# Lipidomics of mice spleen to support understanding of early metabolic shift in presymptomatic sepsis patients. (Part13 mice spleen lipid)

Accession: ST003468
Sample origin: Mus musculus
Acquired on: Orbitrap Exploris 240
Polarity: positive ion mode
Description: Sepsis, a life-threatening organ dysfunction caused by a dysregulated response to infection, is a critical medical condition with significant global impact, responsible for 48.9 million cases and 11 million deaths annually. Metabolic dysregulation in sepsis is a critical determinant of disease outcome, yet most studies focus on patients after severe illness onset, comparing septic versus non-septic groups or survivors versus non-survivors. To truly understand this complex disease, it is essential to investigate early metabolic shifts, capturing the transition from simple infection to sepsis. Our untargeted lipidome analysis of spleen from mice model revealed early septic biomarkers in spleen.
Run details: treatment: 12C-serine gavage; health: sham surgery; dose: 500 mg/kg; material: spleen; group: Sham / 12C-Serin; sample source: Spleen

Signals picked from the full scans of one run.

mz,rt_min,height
836.199,6.35,2.9e7
782.569,6.35,2.1e7
698.499,6.35,1.2e7
819.172,6.35,6.3e6
754.562,6.36,1.4e7
626.216,6.44,1.6e7
760.201,6.47,7.4e6
723.143,6.53,1.3e7
746.259,6.53,7.4e6
702.213,6.55,5.9e8
595.137,6.55,1.1e8
667.177,6.55,5.8e7
730.245,6.55,5.1e7
685.187,6.55,3.0e7
728.229,6.55,1.2e7
563.074,6.55,1.0e7
651.145,6.55,9.9e6
202.078,6.55,7.5e6
579.106,6.55,7.2e6
745.261,6.56,9.7e6
707.169,6.57,1.7e7
744.260,6.59,1.5e7
912.197,6.62,9.6e6
759.588,6.62,6.8e6
744.554,6.64,7.3e6
703.575,6.71,1.5e8
836.199,6.77,8.0e6
806.569,6.81,3.7e7
706.538,6.90,1.9e7
738.647,7.00,6.3e6
836.544,7.04,9.5e6
686.219,7.06,6.3e6
800.322,7.16,6.7e6
744.260,7.17,6.9e8
202.078,7.17,9.2e6
667.177,7.17,9.1e6
732.554,7.18,4.2e7
772.292,7.18,2.7e7
790.247,7.18,6.3e6
760.201,7.22,9.1e6
536.165,7.23,2.4e7
904.591,7.27,2.5e7
782.569,7.32,4.0e8
764.522,7.32,1.8e7
804.551,7.34,1.8e7
880.262,7.50,3.2e7
895.279,7.50,1.1e7
816.264,7.50,1.0e7
760.201,7.51,1.0e8
857.185,7.51,9.2e6
852.230,7.53,1.1e8
908.293,7.53,1.8e7
817.194,7.53,1.4e7
896.277,7.53,9.1e6
873.160,7.53,8.5e6
836.199,7.54,1.4e7
894.278,7.54,1.3e7
808.585,7.55,7.9e7
686.219,7.55,7.9e6
812.544,7.56,1.6e7
790.538,7.56,7.4e6
758.569,7.63,3.3e8
780.551,7.63,7.9e6
804.264,7.64,3.0e7
776.232,7.65,1.3e8
741.195,7.65,7.7e7
669.155,7.65,1.6e7
818.279,7.65,1.1e7
798.162,7.65,6.3e6
797.162,7.66,7.6e6
781.187,7.67,7.4e6
700.234,7.82,1.8e8
728.266,7.82,1.1e7
852.229,7.86,8.4e6
784.585,7.88,4.9e7
834.601,7.88,1.1e7
740.522,7.89,1.9e7
720.554,7.94,8.4e6
985.331,8.00,6.3e6
952.301,8.01,5.8e7
969.319,8.02,9.0e6
945.199,8.03,1.5e7
889.232,8.03,1.3e7
268.978,8.03,7.3e6
429.089,8.03,6.2e6
924.270,8.04,2.3e9
980.333,8.04,5.7e7
966.316,8.04,1.9e7
355.070,8.04,1.4e7
359.028,8.04,1.2e7
371.101,8.04,7.4e6
954.301,8.05,4.6e7
890.234,8.05,1.3e7
743.174,8.05,1.3e7
202.078,8.06,2.9e7
925.173,8.06,1.1e7
815.214,8.06,8.4e6
299.062,8.07,8.3e6
965.297,8.07,6.5e6
850.251,8.08,3.2e7
